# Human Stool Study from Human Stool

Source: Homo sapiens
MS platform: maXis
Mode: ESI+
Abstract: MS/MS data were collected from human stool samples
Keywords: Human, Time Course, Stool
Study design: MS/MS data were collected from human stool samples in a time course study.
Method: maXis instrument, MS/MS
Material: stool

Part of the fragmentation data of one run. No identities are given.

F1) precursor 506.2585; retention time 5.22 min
1) 120.0845 5
2) 130.0700 3
3) 132.0822 3
4) 133.0691 4
5) 136.0768 3
6) 137.0667 3
7) 156.0635 15
8) 158.1002 14
9) 165.0599 3
10) 168.1061 4
11) 169.1086 4
12) 180.1057 35
13) 181.1087 6
14) 188.0755 6
15) 202.0696 100
16) 203.0718 8
17) 204.0680 5
18) 214.0941 7
19) 231.1202 13
20) 285.1187 5
21) 334.1925 4
22) 335.1936 3

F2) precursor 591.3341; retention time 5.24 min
1) 168.1054 9
2) 180.1046 49
3) 227.1605 8
4) 249.1278 9
5) 253.1740 10
6) 271.1528 10
7) 272.1586 31
8) 297.1666 32
9) 298.1749 85
10) 299.1769 24
11) 303.1799 9
12) 343.1736 35
13) 344.1804 13
14) 345.1870 10
15) 421.2502 10
16) 422.2570 8
17) 423.2622 15
18) 466.2459 100
19) 467.2491 26
20) 468.2633 19
21) 470.2740 10
22) 591.3351 89

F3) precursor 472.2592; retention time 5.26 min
1) 124.0795 4
2) 138.0958 2
3) 168.0692 7
4) 180.1074 100
5) 181.1105 12
6) 303.1794 21
7) 304.1816 4
8) 345.1898 4
9) 347.1707 18
10) 348.1743 4

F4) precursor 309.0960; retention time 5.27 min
1) 166.0902 3
2) 175.1215 4
3) 179.0710 4
4) 179.0993 3
5) 180.0853 7
6) 205.0804 9
7) 206.0886 27
8) 207.0961 18
9) 208.0802 5
10) 208.1069 3
11) 217.0900 5
12) 221.0821 6
13) 222.0930 4
14) 232.0727 7
15) 234.0872 6
16) 235.0921 4
17) 251.1002 3
18) 263.0880 100
19) 264.0920 14
20) 265.0948 4
21) 281.0989 7
22) 291.0844 4

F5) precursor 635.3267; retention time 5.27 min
1) 126.0947 2
2) 180.1055 6
3) 343.1391 32
4) 344.1399 7
5) 344.1823 11
6) 345.1554 3
7) 345.1850 2
8) 359.1327 2
9) 450.2191 2
10) 469.2668 3
11) 510.2386 100
12) 511.2413 28
13) 512.2456 6
14) 635.3267 33

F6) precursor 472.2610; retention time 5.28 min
1) 124.0797 5
2) 138.0952 2
3) 168.0709 8
4) 168.1063 3
5) 180.1078 100
6) 181.1106 10
7) 303.1809 17
8) 304.1826 4
9) 345.1918 4
10) 347.1711 15
11) 348.1769 3
12) 470.2812 2

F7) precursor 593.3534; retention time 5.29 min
1) 285.1691 2
2) 343.1774 45
3) 344.1855 100
4) 345.1905 33
5) 346.1934 5
6) 468.2663 19
7) 469.2724 16
8) 470.2811 31
9) 471.2837 8
10) 593.3560 44

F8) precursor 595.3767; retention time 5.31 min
1) 126.0958 4
2) 166.0923 9
3) 180.1083 5
4) 271.1537 2
5) 285.1701 4
6) 303.1808 3
7) 327.1811 2
8) 343.1791 48
9) 344.1879 85
10) 345.1953 79
11) 346.1971 24
12) 347.1993 3
13) 468.2673 15
14) 469.2737 17
15) 470.2870 100
16) 471.2877 59
17) 472.2895 7
18) 593.3586 31
19) 595.3757 73

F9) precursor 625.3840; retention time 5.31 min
1) 126.0953 2
2) 180.1082 6
3) 289.1645 6
4) 301.1648 16
5) 302.1676 3
6) 329.1609 7
7) 343.1789 19
8) 344.1861 46
9) 345.1880 12
10) 373.1908 3
11) 450.2552 2
12) 466.2499 7
13) 467.2550 3
14) 468.2673 100
15) 469.2705 36
16) 470.2757 7
17) 500.2950 3
18) 593.3564 66
19) 594.3595 30
20) 595.3612 7
21) 625.3811 2

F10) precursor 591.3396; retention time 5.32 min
1) 126.0962 2
2) 166.0924 4
3) 180.1081 3
4) 271.1541 2
5) 285.1709 3
6) 303.1811 2
7) 343.1797 64
8) 344.1885 93
9) 345.1948 70
10) 346.1936 2
11) 468.2677 19
12) 469.2748 21
13) 470.2861 100
14) 471.2857 2

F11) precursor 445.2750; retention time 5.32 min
1) 100.0785 6
2) 105.0756 6
3) 119.0885 6
4) 120.0849 5
5) 126.0961 6
6) 128.0733 12
7) 145.1032 7
8) 148.0976 5
9) 161.1372 10
10) 166.0923 6
11) 168.1073 10
12) 170.0672 6
13) 180.1090 6
14) 210.1644 6
15) 273.2350 21
16) 311.1129 6
17) 379.1630 5
18) 426.3226 6
19) 428.3344 13
20) 430.3477 100
21) 431.3492 11
22) 443.2316 7

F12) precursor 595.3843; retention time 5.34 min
1) 126.0962 9
2) 166.0926 19
3) 178.0927 2
4) 180.1086 10
5) 285.1697 5
6) 303.1816 6
7) 327.1827 3
8) 343.1790 21
9) 344.1870 59
10) 345.1973 82
11) 345.8074 3
12) 346.1987 41
13) 347.2002 5
14) 468.2670 7
15) 469.2744 8
16) 470.2897 100
17) 471.0002 5
18) 471.2895 84
19) 472.2897 13
20) 593.3577 15
21) 595.3784 78

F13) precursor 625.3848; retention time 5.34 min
1) 180.1085 13
2) 289.1640 4
3) 301.1664 17
4) 302.1709 3
5) 329.1611 8
6) 330.1661 2
7) 343.1775 23
8) 344.1858 42
9) 345.1876 12
10) 373.1855 2
11) 466.2526 5
12) 468.2680 100
13) 469.2708 35
14) 470.2773 8
15) 593.3572 63
16) 594.3586 33
17) 595.3654 8
18) 625.3828 3

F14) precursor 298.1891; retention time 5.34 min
1) 122.1013 12
2) 124.0797 19
3) 126.0954 46
4) 148.0812 22
5) 152.0761 38
6) 164.0766 15
7) 166.0919 91
8) 178.0912 34
9) 180.1080 28
10) 198.1210 13
11) 211.1314 44
12) 212.1384 56
13) 213.1446 39
14) 225.1476 33
15) 226.1528 22
16) 269.1383 18
17) 270.1457 18
18) 271.1529 27
19) 272.1611 43
20) 273.1676 13
21) 285.1698 100
22) 286.1755 27

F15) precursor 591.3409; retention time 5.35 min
1) 126.0964 4
2) 166.0926 8
3) 180.1088 4
4) 285.1711 3
5) 303.1816 3
6) 343.1789 21
7) 344.1873 55
8) 345.1964 74
9) 468.2679 7
10) 469.2747 8
11) 470.2878 100
12) 471.2881 3

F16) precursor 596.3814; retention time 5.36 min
1) 126.0960 10
2) 166.0925 21
3) 167.0949 2
4) 178.0926 3
5) 180.1082 11
6) 285.1701 4
7) 303.1812 8
8) 327.1819 4
9) 343.1777 3
10) 344.1855 13
11) 345.1976 81
12) 345.8090 4
13) 346.1984 42
14) 347.1992 7
15) 470.2899 100
16) 471.0022 7
17) 471.2892 88
18) 472.2896 16
19) 596.3784 71

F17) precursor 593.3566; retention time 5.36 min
1) 126.0960 8
2) 166.0924 18
3) 178.0925 2
4) 180.1083 7
5) 285.1696 3
6) 303.1817 7
7) 327.1815 3
8) 343.1781 6
9) 344.1859 16
10) 345.1974 78
11) 345.8065 3
12) 346.1980 33
13) 468.2681 3
14) 469.2737 3
15) 470.2895 100
16) 471.0013 5
17) 471.2887 78
18) 472.2897 5
19) 593.3568 4

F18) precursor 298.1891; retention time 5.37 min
1) 124.0797 23
2) 126.0960 45
3) 134.1005 16
4) 152.0752 29
5) 160.0811 15
6) 166.0917 86
7) 167.0949 14
8) 178.0919 32
9) 180.1084 37
10) 198.1222 20
11) 211.1316 39
12) 212.1376 36
13) 213.1449 35
14) 225.1468 39
15) 226.1518 15
16) 227.1613 15
17) 257.1392 13
18) 270.1447 18
19) 271.1535 25
20) 272.1604 33
21) 285.1690 100
22) 286.1748 28

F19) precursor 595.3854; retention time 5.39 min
1) 126.0963 9
2) 166.0931 19
3) 178.0930 3
4) 180.1088 9
5) 285.1710 4
6) 303.1819 6
7) 327.1836 4
8) 343.1784 3
9) 344.1871 12
10) 345.1980 81
11) 345.8089 3
12) 346.1993 41
13) 347.2007 5
14) 470.2903 100
15) 471.0009 4
16) 471.2900 85
17) 472.2907 13
18) 593.3568 3
19) 595.3788 75

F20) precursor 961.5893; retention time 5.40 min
1) 303.1714 15
2) 315.2439 52
3) 327.2081 17
4) 357.2565 19
5) 367.2411 14
6) 369.2212 34
7) 375.2678 83
8) 376.2698 22
9) 385.2533 25
10) 387.2318 48
11) 403.2634 21
12) 405.2441 21
13) 409.2533 18
14) 411.2682 18
15) 427.2642 26
16) 429.2789 20
17) 445.2762 71
18) 446.2811 20
19) 447.2908 18
20) 463.2865 20
21) 481.2997 100
22) 482.3022 27

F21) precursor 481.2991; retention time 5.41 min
1) 145.1066 45
2) 159.1220 51
3) 161.1387 52
4) 171.1229 53
5) 173.1384 46
6) 187.1556 75
7) 197.1401 39
8) 227.1521 43
9) 233.1619 52
10) 241.1688 40
11) 243.1466 60
12) 245.1619 44
13) 297.2309 41
14) 303.1701 44
15) 309.1975 67
16) 315.2437 100
17) 323.2127 45
18) 327.2079 53
19) 345.2192 42
20) 369.2213 46
21) 375.2661 50
22) 385.2534 57

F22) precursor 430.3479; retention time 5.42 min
1) 126.0942 5
2) 128.0754 21
3) 135.1232 7
4) 137.0941 5
5) 138.1355 5
6) 147.1224 7
7) 149.0646 5
8) 158.1228 5
9) 161.1419 6
10) 165.0609 5
11) 168.1030 7
12) 180.0639 5
13) 180.1073 13
14) 185.1326 5
15) 215.1104 5
16) 255.2269 7
17) 273.2332 10
18) 277.0979 7
19) 290.1830 5
20) 305.1562 7
21) 412.2207 6
22) 430.3479 100

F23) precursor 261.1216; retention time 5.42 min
1) 102.0507 17
2) 103.0598 34
3) 104.0672 100
4) 105.0350 19
5) 105.0748 40
6) 115.0578 22
7) 117.0719 20
8) 121.0702 56
9) 130.0437 20
10) 131.0552 43
11) 131.0861 26
12) 132.0613 67
13) 141.0752 23
14) 142.0830 25
15) 145.0699 71
16) 146.0753 19
17) 149.0654 71
18) 150.0673 32
19) 159.1226 19
20) 200.0882 26
21) 243.1079 30
22) 261.1255 39

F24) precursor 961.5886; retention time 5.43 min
1) 180.1087 25
2) 187.1548 21
3) 305.1926 20
4) 309.1945 22
5) 315.2425 46
6) 327.2074 25
7) 357.2513 25
8) 367.2372 29
9) 369.2178 38
10) 370.2177 18
11) 375.2651 80
12) 376.2727 19
13) 387.2325 31
14) 403.2625 19
15) 409.2519 25
16) 411.2703 18
17) 427.2670 32
18) 429.2798 25
19) 445.2762 97
20) 446.2822 31
21) 481.2978 100
22) 482.3033 27

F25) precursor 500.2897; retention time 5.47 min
1) 126.0955 49
2) 130.0684 33
3) 131.0869 31
4) 147.0829 28
5) 159.0921 33
6) 166.0946 36
7) 168.1093 48
8) 173.1374 30
9) 180.1091 100
10) 181.1077 39
11) 188.0775 36
12) 206.1233 66
13) 209.1140 34
14) 210.1260 88
15) 214.1270 28
16) 215.1428 30
17) 331.1226 43
18) 332.1236 28
19) 345.1565 34
20) 375.1465 34
21) 375.2043 43
22) 399.3535 38

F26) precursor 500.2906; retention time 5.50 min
1) 104.0544 20
2) 133.0680 24
3) 149.0606 22
4) 150.0938 23
5) 159.0894 32
6) 162.0974 23
7) 166.0907 24
8) 168.1058 37
9) 180.1064 100
10) 195.1217 20
11) 206.1202 34
12) 209.1001 28
13) 210.1265 65
14) 287.1455 21
15) 333.1841 28
16) 344.1804 26
17) 356.1604 28
18) 359.1749 20
19) 361.1464 20
20) 375.1943 38
21) 399.3584 28
22) 400.3568 21

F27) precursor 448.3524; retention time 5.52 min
1) 110.0720 3
2) 119.0903 3
3) 128.0748 13
4) 133.1055 3
5) 140.1086 3
6) 145.1037 3
7) 147.1192 3
8) 156.1045 3
9) 159.1192 3
10) 161.1346 9
11) 180.1071 3
12) 253.2107 3
13) 255.2154 4
14) 271.2147 4
15) 273.2275 9
16) 428.3271 45
17) 429.3309 20
18) 430.3432 100
19) 431.3472 26
20) 432.3529 6
21) 446.1705 3
22) 448.3545 3

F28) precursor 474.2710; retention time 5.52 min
1) 108.0832 4
2) 124.0788 4
3) 126.0946 3
4) 136.1153 3
5) 138.0953 2
6) 168.0697 4
7) 168.1057 13
8) 169.1104 5
9) 179.0967 2
10) 180.1069 100
11) 181.0534 5
12) 181.1084 17
13) 182.0540 2
14) 182.0874 2
15) 182.1143 3
16) 220.1004 2
17) 275.1843 2
18) 303.1783 4
19) 305.1903 2
20) 329.1629 2
21) 347.1688 5
22) 348.1774 2

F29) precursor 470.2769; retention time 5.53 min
1) 108.0823 7
2) 124.0793 3
3) 126.0947 3
4) 138.0940 3
5) 145.1037 5
6) 168.0701 9
7) 168.1061 18
8) 176.1151 3
9) 180.0702 3
10) 180.1065 100
11) 181.1089 10
12) 255.0802 3
13) 260.1007 3
14) 275.1812 4
15) 293.1943 4
16) 303.1794 14
17) 304.1825 4
18) 345.1525 4
19) 345.1853 4
20) 347.1703 10
21) 348.1694 5
22) 470.2834 4

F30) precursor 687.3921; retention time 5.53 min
1) 120.0824 10
2) 129.1044 9
3) 155.0770 7
4) 168.1061 11
5) 173.1317 13
6) 180.1064 24
7) 243.1498 6
8) 248.0957 6
9) 275.1807 9
10) 293.1832 9
11) 297.1251 7
12) 345.1510 7
13) 436.2044 7
14) 437.2169 26
15) 438.2258 9
16) 560.2401 7
17) 561.2225 7
18) 562.3073 76
19) 563.3079 38
20) 685.3215 6
21) 685.3399 7
22) 687.3931 100

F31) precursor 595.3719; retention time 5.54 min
1) 126.0950 3
2) 166.0911 7
3) 180.1070 4
4) 303.1801 2
5) 343.1754 7
6) 344.1835 13
7) 345.1931 62
8) 346.1956 17
9) 468.2641 2
10) 469.2698 3
11) 470.2825 100
12) 471.2840 31
13) 472.2867 5
14) 593.3530 3
15) 595.3706 55

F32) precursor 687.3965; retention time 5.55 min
1) 120.0823 7
2) 123.0579 7
3) 126.0951 10
4) 158.0906 7
5) 173.1334 9
6) 174.0907 7
7) 179.0899 7
8) 180.1055 27
9) 181.1107 8
10) 215.1489 7
11) 216.1027 7
12) 270.1208 8
13) 293.1894 12
14) 305.1829 11
15) 390.2306 7
16) 436.2106 8
17) 437.2226 28
18) 438.2250 7
19) 560.2372 14
20) 562.3096 81
21) 563.3149 27
22) 687.3970 100

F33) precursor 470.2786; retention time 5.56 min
1) 108.0857 4
2) 120.0831 5
3) 126.0958 5
4) 142.0942 4
5) 150.0959 5
6) 168.0712 8
7) 168.1074 19
8) 180.1066 100
9) 180.1482 5
10) 184.0794 5
11) 194.1284 4
12) 195.1247 5
13) 199.1521 5
14) 293.1932 5
15) 299.1734 5
16) 303.1792 13
17) 330.2087 4
18) 345.1569 6
19) 346.1393 6
20) 347.1699 10
21) 391.1245 4
22) 468.2768 4

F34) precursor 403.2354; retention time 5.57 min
1) 105.0741 11
2) 108.0830 32
3) 126.0975 18
4) 150.0961 18
5) 162.1014 14
6) 166.0904 100
7) 167.0997 60
8) 168.1055 65
9) 169.0746 10
10) 180.1056 24
11) 207.0676 10
12) 216.1119 18
13) 218.0847 10
14) 218.1243 31
15) 258.1217 17
16) 259.1286 25
17) 260.1361 22
18) 275.1847 19
19) 276.1307 10
20) 278.1478 46
21) 286.0338 11
22) 343.2022 16

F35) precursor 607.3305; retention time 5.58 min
1) 124.0792 18
2) 134.0960 11
3) 168.1048 14
4) 180.1066 100
5) 181.1105 14
6) 257.1726 14
7) 293.1930 9
8) 299.1418 15
9) 301.1609 20
10) 302.1662 12
11) 303.1790 43
12) 315.1428 21
13) 315.1729 11
14) 316.1408 10
15) 317.1562 20
16) 356.1239 16
17) 357.1351 10
18) 358.1885 12
19) 464.2295 13
20) 482.2453 15
21) 484.2765 10
22) 607.3286 17

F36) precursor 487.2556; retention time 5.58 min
1) 106.0683 12
2) 108.0839 20
3) 120.0839 11
4) 150.0600 18
5) 150.0957 16
6) 153.0582 38
7) 166.0906 15
8) 167.0933 11
9) 168.1075 100
10) 169.1101 11
11) 178.0533 20
12) 180.1074 68
13) 181.1049 13
14) 194.1218 18
15) 195.0690 27
16) 196.1127 12
17) 275.1784 15
18) 293.1980 28
19) 344.1843 12
20) 345.1483 13
21) 363.1311 11
22) 472.3541 11

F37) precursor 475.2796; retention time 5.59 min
1) 105.0745 5
2) 126.0972 8
3) 147.1189 5
4) 166.0891 10
5) 167.0785 5
6) 168.1062 20
7) 180.1065 100
8) 181.1091 18
9) 182.1093 7
10) 183.0916 6
11) 183.1217 7
12) 194.1210 9
13) 241.0947 6
14) 251.1456 9
15) 275.1835 6
16) 276.1019 5
17) 287.1441 5
18) 293.2012 5
19) 300.1601 6
20) 303.1820 5
21) 316.1916 6
22) 347.1649 5

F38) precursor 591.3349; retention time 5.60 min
1) 126.0947 2
2) 166.0906 5
3) 180.1068 3
4) 299.1840 62
5) 300.1877 13
6) 303.1780 2
7) 343.1744 4
8) 344.1825 10
9) 345.1917 67
10) 423.2617 3
11) 466.2471 2
12) 467.2548 2
13) 468.2592 2
14) 470.2794 100
15) 591.3353 6

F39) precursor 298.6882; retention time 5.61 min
1) 124.0790 35
2) 126.0949 34
3) 134.1005 24
4) 148.0812 23
5) 152.0743 42
6) 160.0791 26
7) 166.0908 55
8) 178.0914 27
9) 180.1059 50
10) 194.0816 20
11) 198.1184 27
12) 199.1241 19
13) 211.1304 37
14) 212.1358 44
15) 213.1414 57
16) 225.1443 59
17) 226.1520 36
18) 257.1323 21
19) 271.1493 31
20) 272.1599 42
21) 285.1670 100
22) 286.1684 36

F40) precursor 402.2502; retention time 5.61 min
1) 106.0671 24
2) 108.0845 24
3) 109.0932 24
4) 126.0952 62
5) 149.0743 27
6) 150.0956 53
7) 166.0911 92
8) 167.0953 41
9) 168.1053 36
10) 180.1057 100
11) 197.1084 25
12) 207.1141 25
13) 221.0755 25
14) 257.1371 34
15) 258.1159 51
16) 259.1259 31
17) 259.1317 30
18) 259.1455 63
19) 276.1304 58
20) 341.1956 48
21) 386.2177 45
22) 387.2209 32

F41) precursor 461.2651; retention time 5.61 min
1) 107.0499 21
2) 136.0650 31
3) 137.0988 26
4) 139.0462 25
5) 144.0649 26
6) 161.1369 24
7) 166.0879 38
8) 168.1046 45
9) 180.1074 32
10) 202.0914 26
11) 248.1000 28
12) 260.1081 26
13) 266.1055 33
14) 283.1761 23
15) 293.1240 27
16) 306.1629 38
17) 307.1630 35
18) 317.1694 29
19) 345.1927 21
20) 388.3283 21
21) 444.3254 100
22) 445.3201 56

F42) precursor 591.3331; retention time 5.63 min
1) 126.0952 4
2) 166.0899 6
3) 180.1053 6
4) 255.1920 54
5) 256.1949 9
6) 285.1673 2
7) 299.1828 38
8) 300.1886 13
9) 301.1917 2
10) 303.1806 2
11) 343.1737 8
12) 344.1821 13
13) 345.1901 67
14) 422.2530 5
15) 423.2623 6
16) 424.2625 2
17) 466.2470 3
18) 468.2590 3
19) 469.2668 2
20) 470.2777 100
21) 471.2823 2
22) 591.3329 10

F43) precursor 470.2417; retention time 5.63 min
1) 126.0931 2
2) 168.1057 2
3) 180.1057 18
4) 285.1330 2
5) 317.1573 3
6) 327.1424 3
7) 345.1533 100
8) 346.1573 28
9) 347.1619 4

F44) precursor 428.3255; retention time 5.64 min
1) 105.0706 25
2) 128.0727 30
3) 135.1241 21
4) 136.0797 20
5) 145.1068 19
6) 156.0811 20
7) 161.1369 33
8) 168.1031 26
9) 180.1083 32
10) 189.1749 20
11) 233.1455 23
12) 267.1278 23
13) 273.2325 28
14) 285.1332 33
15) 302.1508 20
16) 311.1005 26
17) 366.2204 22
18) 408.1989 45
19) 412.2308 22
20) 426.2050 24
21) 426.3153 20
22) 428.3254 100

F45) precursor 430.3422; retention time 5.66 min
1) 105.0720 22
2) 108.0822 20
3) 123.0786 16
4) 126.0912 38
5) 131.0954 18
6) 136.0757 31
7) 161.1376 19
8) 168.1059 18
9) 180.1078 19
10) 183.1009 15
11) 202.0873 18
12) 208.1375 15
13) 243.1386 19
14) 255.2140 16
15) 273.2260 17
16) 299.2162 16
17) 355.1735 16
18) 413.2377 15
19) 414.2439 18
20) 414.3422 16
21) 428.3203 32
22) 430.3438 100

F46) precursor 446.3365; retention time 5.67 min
1) 119.0881 4
2) 128.0737 33
3) 131.0893 5
4) 136.0674 4
5) 143.0841 4
6) 147.1205 11
7) 156.1066 6
8) 161.1342 10
9) 165.0989 4
10) 168.1080 5
11) 180.1039 14
12) 255.2149 5
13) 271.2143 8
14) 273.2288 18
15) 302.1610 4
16) 303.1805 4
17) 410.3178 4
18) 428.3259 82
19) 429.3273 25
20) 430.3426 100
21) 431.3447 19
22) 444.2895 4

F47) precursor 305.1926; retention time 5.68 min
1) 108.0828 8
2) 110.1004 6
3) 117.0734 6
4) 119.0899 5
5) 120.0833 19
6) 121.0915 10
7) 122.1000 77
8) 126.0969 12
9) 135.1138 5
10) 136.0790 6
11) 136.1167 9
12) 138.0943 16
13) 155.0908 5
14) 164.0733 8
15) 164.1116 15
16) 180.1059 89
17) 181.1105 8
18) 182.1214 100
19) 183.1254 16
20) 185.1363 5
21) 245.1720 6
22) 247.1858 14

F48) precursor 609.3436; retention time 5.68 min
1) 124.0784 5
2) 126.0936 4
3) 164.0759 4
4) 175.0418 4
5) 180.1062 100
6) 181.1079 11
7) 182.0849 5
8) 257.1741 4
9) 287.1424 5
10) 299.1816 9
11) 301.1608 9
12) 302.1673 4
13) 303.1763 51
14) 304.1818 11
15) 307.2112 4
16) 315.1396 14
17) 316.1354 5
18) 317.1576 36
19) 318.1622 5
20) 345.1822 4
21) 347.1719 5
22) 593.3414 5

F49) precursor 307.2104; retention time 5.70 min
1) 105.0731 3
2) 108.0845 4
3) 122.1003 70
4) 123.1037 7
5) 126.0954 6
6) 136.1159 5
7) 164.1111 16
8) 165.0954 4
9) 180.1046 2
10) 182.1225 100
11) 183.1250 12
12) 247.1864 18
13) 248.1893 3

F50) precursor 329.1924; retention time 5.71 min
1) 105.0715 8
2) 108.0839 6
3) 119.0900 7
4) 124.0777 8
5) 129.0712 10
6) 131.0548 7
7) 132.0818 6
8) 148.0763 24
9) 156.1095 6
10) 171.0883 6
11) 182.0807 9
12) 183.1243 8
13) 202.0530 7
14) 203.1044 8
15) 204.1062 8
16) 237.1286 8
17) 238.0777 7
18) 242.0835 6
19) 256.1061 9
20) 264.1589 6
21) 267.1753 7
22) 329.1927 100

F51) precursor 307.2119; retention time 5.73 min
1) 105.0735 2
2) 107.0762 2
3) 108.0836 4
4) 109.0918 2
5) 110.0992 2
6) 119.0883 2
7) 122.1005 82
8) 123.1037 7
9) 126.0948 6
10) 136.1154 6
11) 164.1112 16
12) 165.0952 3
13) 182.1228 100
14) 183.1252 9
15) 247.1867 15
16) 248.1896 3

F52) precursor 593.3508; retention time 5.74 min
1) 285.1673 8
2) 299.1833 43
3) 300.1914 100
4) 301.1946 18
5) 302.1973 3
6) 344.1816 3
7) 345.1898 13
8) 410.2554 2
9) 424.2720 3
10) 425.2785 23
11) 426.2816 7
12) 468.2625 13
13) 469.2646 4
14) 470.2784 20
15) 471.2812 4
16) 593.3507 26

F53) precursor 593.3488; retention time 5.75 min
1) 126.0944 2
2) 166.0887 4
3) 180.1060 4
4) 285.1666 10
5) 299.1826 57
6) 300.1909 100
7) 301.1935 24
8) 302.1958 4
9) 343.1715 3
10) 344.1810 8
11) 345.1897 35
12) 346.1938 6
13) 410.2508 3
14) 424.2691 3
15) 425.2780 26
16) 426.2801 10
17) 468.2611 12
18) 469.2638 5
19) 470.2766 51
20) 471.2779 12
21) 472.2756 2
22) 593.3478 23

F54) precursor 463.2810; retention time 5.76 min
1) 105.0745 32
2) 133.0701 32
3) 133.1017 59
4) 138.0930 28
5) 161.0628 30
6) 166.0872 29
7) 179.1079 37
8) 180.1056 100
9) 181.1047 36
10) 215.1453 31
11) 225.1705 48
12) 226.1001 30
13) 227.1853 28
14) 233.1249 28
15) 241.1642 40
16) 243.1425 33
17) 251.1886 42
18) 284.1419 29
19) 293.1178 29
20) 293.1978 41
21) 444.3202 31
22) 448.1893 30

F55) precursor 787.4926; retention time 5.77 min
1) 122.1000 6
2) 164.1111 10
3) 168.1056 9
4) 180.1071 21
5) 181.1087 5
6) 182.1220 70
7) 183.1240 12
8) 217.0720 5
9) 229.1602 6
10) 247.1842 24
11) 289.1993 12
12) 290.2023 6
13) 293.1970 5
14) 294.2030 5
15) 304.1789 5
16) 305.1917 6
17) 307.2086 100
18) 308.2124 23
19) 329.2266 7
20) 344.1819 5
21) 613.2725 5
22) 633.3248 4

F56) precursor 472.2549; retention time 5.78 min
1) 126.0955 13
2) 166.0902 11
3) 180.1057 44
4) 269.1331 18
5) 270.1298 8
6) 286.1410 8
7) 287.1449 100
8) 288.1474 19
9) 302.1450 13
10) 310.1491 20
11) 311.1460 12
12) 328.1607 29
13) 329.1582 31
14) 330.1416 29
15) 335.1678 8
16) 345.1527 12
17) 347.1676 99
18) 348.1705 20
19) 412.2313 40
20) 413.2350 13
21) 455.2462 7
22) 472.2547 69

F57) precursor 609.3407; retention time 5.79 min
1) 124.0788 5
2) 168.1064 3
3) 180.1055 100
4) 181.1068 17
5) 182.0820 3
6) 182.1178 4
7) 287.1470 3
8) 301.1604 3
9) 303.1765 48
10) 304.1811 9
11) 305.1917 4
12) 307.2079 3
13) 317.1567 12
14) 318.1591 3
15) 319.1709 3
16) 329.1913 4
17) 347.1646 5
18) 358.1926 3
19) 482.2399 3
20) 484.2454 3
21) 486.2673 3
22) 609.3376 3

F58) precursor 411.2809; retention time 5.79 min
1) 119.0895 11
2) 121.0715 22
3) 131.0870 11
4) 136.0789 18
5) 138.0899 12
6) 157.0998 14
7) 168.1083 15
8) 178.0778 11
9) 180.1080 23
10) 213.0964 19
11) 230.1123 11
12) 238.1480 20
13) 271.1373 11
14) 276.1466 12
15) 282.1716 11
16) 292.2339 13
17) 293.2370 12
18) 313.2204 17
19) 391.2279 13
20) 409.2266 16
21) 409.2921 19
22) 411.2808 100

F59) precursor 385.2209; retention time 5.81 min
1) 126.0910 4
2) 150.0976 3
3) 155.0920 3
4) 158.0988 16
5) 159.0947 3
6) 172.1163 5
7) 180.1046 4
8) 186.0936 2
9) 195.1209 2
10) 200.1096 9
11) 201.1154 10
12) 213.1664 2
13) 214.1285 3
14) 218.1234 2
15) 232.1378 4
16) 233.1381 2
17) 242.1245 4
18) 260.1331 100
19) 261.1398 11
20) 262.1401 3
21) 283.1458 3
22) 303.1761 3

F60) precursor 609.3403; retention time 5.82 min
1) 124.0780 8
2) 126.0936 3
3) 168.1050 3
4) 180.1053 100
5) 181.1074 10
6) 182.0847 4
7) 301.1618 4
8) 303.1774 47
9) 304.1771 10
10) 305.1910 4
11) 316.1341 2
12) 317.1551 10
13) 318.1540 2
14) 329.1555 3
15) 347.1649 4
16) 348.1724 3
17) 361.1835 4
18) 468.2585 3
19) 484.2546 5
20) 486.2680 3
21) 607.3640 3
22) 609.3354 3
